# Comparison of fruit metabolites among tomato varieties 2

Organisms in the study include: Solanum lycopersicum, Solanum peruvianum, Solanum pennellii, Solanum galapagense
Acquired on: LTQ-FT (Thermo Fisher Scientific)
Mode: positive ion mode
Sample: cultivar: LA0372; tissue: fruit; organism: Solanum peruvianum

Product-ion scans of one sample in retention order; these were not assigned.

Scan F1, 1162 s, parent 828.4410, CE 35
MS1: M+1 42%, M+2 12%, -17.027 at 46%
m/e, Abund
606.3806, 0.12
666.2989, 0.42
750.4870, 0.06
768.3054, 1.00
810.4244, 0.06

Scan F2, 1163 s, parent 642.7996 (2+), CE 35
m/e, Abund
195.1226, 0.10
318.1271, 0.11
321.2971, 0.07
366.4379, 0.09
397.8259, 0.09
429.3185, 0.24
430.3113, 0.34
431.1926, 0.10
436.3671, 0.09
448.1971, 0.07
449.3038, 0.16
467.3491, 0.14
478.2792, 0.08
480.2418, 0.13
481.1591, 0.12
492.2307, 0.07
493.0114, 0.08
552.6171, 0.14
566.5950, 0.07
567.4073, 0.11
576.8251, 0.07
588.9199, 0.07
600.3179, 0.09
614.1954, 0.56
615.2675, 0.07
624.2112, 0.95
625.3458, 1.00
705.0087, 0.11

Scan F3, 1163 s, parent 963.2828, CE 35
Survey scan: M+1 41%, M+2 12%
m/e, Abund
302.0993, 0.06
317.0924, 0.83
479.0173, 0.21
800.9514, 1.00

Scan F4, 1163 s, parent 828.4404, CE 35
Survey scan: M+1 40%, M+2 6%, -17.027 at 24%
m/e, Abund
606.2878, 0.11
666.3035, 0.25
750.3792, 0.05
768.3859, 1.00
810.4536, 0.07

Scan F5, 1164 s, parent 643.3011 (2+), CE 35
m/e, Abund
431.3057, 0.05
460.1874, 0.04
463.2241, 0.08
478.1044, 0.09
480.5139, 0.04
481.2195, 0.07
484.0739, 0.05
553.3011, 0.04
559.7208, 0.07
560.5622, 0.05
562.4326, 0.07
570.6931, 0.04
576.7603, 0.05
611.1929, 0.09
615.4132, 0.05
625.2956, 1.00
626.3401, 0.05
859.4760, 0.04
956.3124, 0.05

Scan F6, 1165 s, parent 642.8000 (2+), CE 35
m/e, Abund
195.2428, 0.07
398.2682, 0.07
399.1527, 0.06
401.3143, 0.08
404.6978, 0.08
429.6044, 0.32
430.3322, 0.38
431.2444, 0.06
435.6649, 0.07
445.4418, 0.05
447.1351, 0.07
448.1240, 0.09
449.3390, 0.17
480.3599, 0.10
481.3200, 0.08
485.3201, 0.09
555.2569, 0.07
567.2491, 0.12
598.0908, 0.15
599.3444, 0.07
601.4188, 0.09
610.3462, 0.24
611.3958, 0.09
613.2700, 0.07
614.3478, 0.41
615.2388, 0.09
624.2056, 0.59
625.3760, 1.00

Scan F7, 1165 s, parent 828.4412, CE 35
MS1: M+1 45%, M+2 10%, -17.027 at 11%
m/e, Abund
606.1824, 0.06
666.3522, 0.05
750.4603, 0.04
768.3434, 1.00
810.3394, 0.08

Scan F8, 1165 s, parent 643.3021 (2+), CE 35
m/e, Abund
195.2500, 0.04
259.1012, 0.05
295.0861, 0.06
367.2323, 0.08
374.3693, 0.04
413.3124, 0.09
417.4976, 0.07
429.0074, 0.05
431.3170, 0.30
440.4382, 0.04
478.2657, 0.09
481.1879, 0.13
503.4828, 0.07
504.4841, 0.07
520.2769, 0.05
555.2426, 0.05
585.4297, 0.08
599.1755, 0.11
601.2006, 0.04
607.3745, 0.05
611.4695, 0.09
613.6445, 0.08
615.4272, 0.18
616.6152, 0.10
625.3007, 1.00
626.2953, 0.09
817.8895, 0.05
889.3593, 0.05

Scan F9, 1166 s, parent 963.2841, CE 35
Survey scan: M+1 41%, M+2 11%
m/e, Abund
302.2318, 0.05
317.1402, 0.77
479.0435, 0.22
801.0618, 1.00

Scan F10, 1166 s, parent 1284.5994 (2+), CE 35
m/e, Abund
588.2950, 0.07
606.3070, 0.33
666.3904, 0.05
750.2999, 0.05
768.3638, 0.27
828.2139, 0.06
1062.4214, 0.05
1092.3838, 0.05
1206.4851, 0.09
1224.3751, 1.00
1266.4559, 0.13

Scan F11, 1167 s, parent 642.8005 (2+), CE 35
m/e, Abund
293.2725, 0.10
298.1978, 0.11
382.4482, 0.08
398.3765, 0.16
429.2977, 0.31
430.2736, 0.53
431.2592, 0.12
448.0473, 0.15
454.5478, 0.07
460.7440, 0.08
467.1899, 0.11
468.1678, 0.07
478.1225, 0.08
480.4090, 0.07
486.4885, 0.08
496.3381, 0.13
544.3378, 0.07
550.8970, 0.08
567.2824, 0.08
578.2100, 0.07
606.1645, 0.15
610.2795, 0.21
611.3258, 0.09
614.2245, 0.56
615.4838, 0.11
624.2775, 0.94
625.4175, 1.00
903.5483, 0.10

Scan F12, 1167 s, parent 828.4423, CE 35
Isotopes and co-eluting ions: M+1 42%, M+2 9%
m/e, Abund
606.2788, 0.06
750.4776, 0.06
768.3546, 1.00
810.4286, 0.08

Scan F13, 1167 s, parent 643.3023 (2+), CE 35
m/e, Abund
413.1939, 0.11
431.2606, 0.10
462.3984, 0.04
478.3078, 0.08
480.5580, 0.06
481.4052, 0.08
512.7520, 0.07
541.4409, 0.05
562.2756, 0.06
566.7803, 0.05
585.1562, 0.05
590.9508, 0.04
599.1927, 0.04
615.2567, 0.14
625.2979, 1.00
1284.9886, 0.05

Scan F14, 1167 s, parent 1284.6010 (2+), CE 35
m/e, Abund
588.3732, 0.07
606.3329, 0.39
666.3524, 0.05
768.3654, 0.29
828.3758, 0.06
1062.3525, 0.05
1092.3953, 0.05
1206.5502, 0.08
1224.4260, 1.00
1266.4104, 0.12

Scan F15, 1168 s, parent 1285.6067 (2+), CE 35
m/e, Abund
588.3752, 0.09
589.4487, 0.07
606.3745, 0.51
607.3605, 0.23
666.2941, 0.06
750.3544, 0.05
768.3676, 0.32
769.4038, 0.16
811.3721, 0.04
828.3434, 0.05
829.4248, 0.06
1062.5449, 0.05
1063.5349, 0.05
1092.4061, 0.05
1122.3989, 0.04
1206.5486, 0.07
1207.4753, 0.11
1223.9039, 0.06
1224.6345, 0.79
1225.5027, 1.00
1266.4244, 0.10
1267.4611, 0.12

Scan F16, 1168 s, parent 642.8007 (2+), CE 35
m/e, Abund
195.0914, 0.06
397.3158, 0.07
398.2960, 0.09
410.2520, 0.06
413.3855, 0.05
429.4539, 0.27
430.2913, 0.51
437.2971, 0.06
440.9177, 0.07
448.2811, 0.07
449.2275, 0.09
467.1793, 0.06
478.3206, 0.09
480.0865, 0.09
481.0721, 0.16
493.6934, 0.07
513.3778, 0.09
567.2075, 0.13
598.2443, 0.06
606.2852, 0.23
609.0787, 0.07
610.6248, 0.08
614.1436, 0.51
615.2740, 0.08
624.3176, 1.00
625.3557, 0.90
713.5015, 0.06
938.4641, 0.07

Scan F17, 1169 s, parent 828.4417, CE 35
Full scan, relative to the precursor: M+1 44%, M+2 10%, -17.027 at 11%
m/e, Abund
606.2405, 0.06
750.3359, 0.06
768.3765, 1.00
810.3106, 0.08

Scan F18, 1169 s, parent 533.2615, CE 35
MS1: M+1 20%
m/e, Abund
209.1434, 0.91
371.0228, 1.00

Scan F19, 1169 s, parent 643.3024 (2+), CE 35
m/e, Abund
322.1832, 0.07
411.3591, 0.06
413.3209, 0.06
424.3092, 0.05
431.1960, 0.04
436.2003, 0.06
448.4530, 0.07
450.2067, 0.08
467.2278, 0.09
478.1350, 0.10
481.1081, 0.08
555.8940, 0.07
560.9913, 0.09
562.1834, 0.06
565.5788, 0.07
607.2617, 0.11
608.2266, 0.05
615.2997, 0.21
623.3300, 0.05
624.5906, 0.10
625.3369, 1.00
657.1488, 0.05
753.7560, 0.06
765.3742, 0.10

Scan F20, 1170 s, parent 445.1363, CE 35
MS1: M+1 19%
m/e, Abund
161.1802, 0.12
177.1410, 0.32
255.2985, 0.11
268.8802, 0.19
273.2186, 0.13
274.2756, 0.13
324.2292, 0.34
353.1228, 0.20
356.0819, 1.00
367.0139, 0.04
385.1761, 0.06
426.1066, 0.25
427.2146, 0.40
428.1650, 0.06

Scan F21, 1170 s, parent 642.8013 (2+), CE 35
m/e, Abund
195.1070, 0.09
293.3137, 0.08
353.2950, 0.06
397.5782, 0.06
398.1928, 0.14
429.7667, 0.28
430.5424, 0.26
431.3201, 0.14
437.1804, 0.08
448.1329, 0.07
462.3727, 0.07
463.1717, 0.11
478.1557, 0.15
480.5153, 0.28
485.2578, 0.09
512.5164, 0.05
513.2056, 0.08
558.2851, 0.07
561.9649, 0.06
588.4741, 0.09
606.3016, 0.17
614.2976, 0.48
615.3482, 0.12
624.1888, 0.75
625.2546, 1.00
626.2407, 0.06
826.0263, 0.09
875.6201, 0.08

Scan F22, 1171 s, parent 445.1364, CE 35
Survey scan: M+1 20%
m/e, Abund
145.1696, 0.10
149.1414, 0.04
161.2046, 0.12
170.0984, 0.06
173.1854, 0.07
177.0828, 0.26
256.2979, 0.20
269.0326, 0.14
273.2176, 1.00
274.2930, 0.65
283.3003, 0.05
334.9944, 0.10
344.2950, 0.05
353.0638, 0.34
356.2427, 0.11
358.3367, 0.05
380.1168, 0.05
398.2564, 0.06
415.3715, 0.13
416.1882, 0.09
426.4193, 0.25
427.3482, 0.54

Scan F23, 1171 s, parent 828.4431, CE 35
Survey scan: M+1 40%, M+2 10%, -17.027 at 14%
m/e, Abund
606.2800, 0.07
750.4642, 0.07
768.3776, 1.00
810.3323, 0.07

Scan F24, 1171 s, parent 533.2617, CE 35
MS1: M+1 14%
m/e, Abund
209.1083, 0.46
261.1040, 0.04
293.1577, 0.04
317.2385, 0.05
353.0594, 0.10
371.2214, 1.00
372.4306, 0.07
404.8003, 0.08
436.9935, 0.05
455.1821, 0.07
458.1976, 0.05
466.3012, 0.04
467.2621, 0.07
472.8265, 0.05
474.9771, 0.08
486.9089, 0.04
487.6645, 0.04
497.1976, 0.04
497.8390, 0.14
515.1667, 0.22
516.1585, 0.06

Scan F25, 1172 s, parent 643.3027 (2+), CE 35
m/e, Abund
413.3578, 0.04
429.2629, 0.06
431.3547, 0.14
478.2021, 0.12
480.9476, 0.13
485.1791, 0.04
513.4388, 0.06
514.1735, 0.05
599.0156, 0.11
607.2849, 0.08
610.9334, 0.05
615.4805, 0.05
625.2838, 1.00
626.3835, 0.05
813.9910, 0.05
911.5715, 0.06

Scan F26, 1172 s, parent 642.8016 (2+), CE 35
m/e, Abund
195.0575, 0.05
197.1607, 0.05
376.2695, 0.11
398.2137, 0.16
412.3310, 0.08
413.3385, 0.11
417.1056, 0.06
426.2873, 0.07
429.2574, 0.24
430.3210, 0.44
436.2997, 0.07
449.1873, 0.22
478.1080, 0.09
479.8795, 0.07
480.6611, 0.06
509.0876, 0.05
513.1562, 0.23
516.2629, 0.06
541.0826, 0.07
571.2785, 0.05
598.2753, 0.16
606.2720, 0.08
610.1564, 0.12
614.1161, 0.44
615.0591, 0.27
624.1851, 0.79
625.2142, 1.00
799.0983, 0.06

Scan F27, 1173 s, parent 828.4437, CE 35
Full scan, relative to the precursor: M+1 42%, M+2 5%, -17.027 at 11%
m/e, Abund
606.3564, 0.09
750.4402, 0.05
768.3700, 1.00
810.3472, 0.07

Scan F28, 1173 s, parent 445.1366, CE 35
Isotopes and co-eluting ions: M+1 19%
m/e, Abund
142.0143, 0.06
145.1621, 0.05
154.0222, 0.07
159.1210, 0.07
161.1875, 0.07
172.1422, 0.10
174.0583, 0.05
177.0946, 0.15
198.1526, 0.05
215.1028, 0.05
229.2885, 0.06
231.0765, 0.09
255.2834, 0.33
256.3130, 0.47
273.1679, 1.00
274.2740, 0.95
281.8471, 0.05
287.1416, 0.08
343.3405, 0.08
352.9724, 0.17
383.3913, 0.14
398.4595, 0.07
399.6880, 0.05
409.1527, 0.09
415.2313, 0.10
416.2006, 0.14
426.2563, 0.21
427.2346, 0.57

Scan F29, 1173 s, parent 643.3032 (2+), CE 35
m/e, Abund
195.1456, 0.04
413.2593, 0.10
415.3104, 0.04
431.1229, 0.16
471.0694, 0.06
478.0312, 0.11
481.3242, 0.11
513.4073, 0.10
553.2609, 0.05
607.2507, 0.11
611.4031, 0.07
613.4051, 0.06
615.2968, 0.12
625.2986, 1.00
802.7286, 0.04

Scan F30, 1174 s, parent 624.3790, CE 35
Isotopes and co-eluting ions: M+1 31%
m/e, Abund
606.3245, 1.00
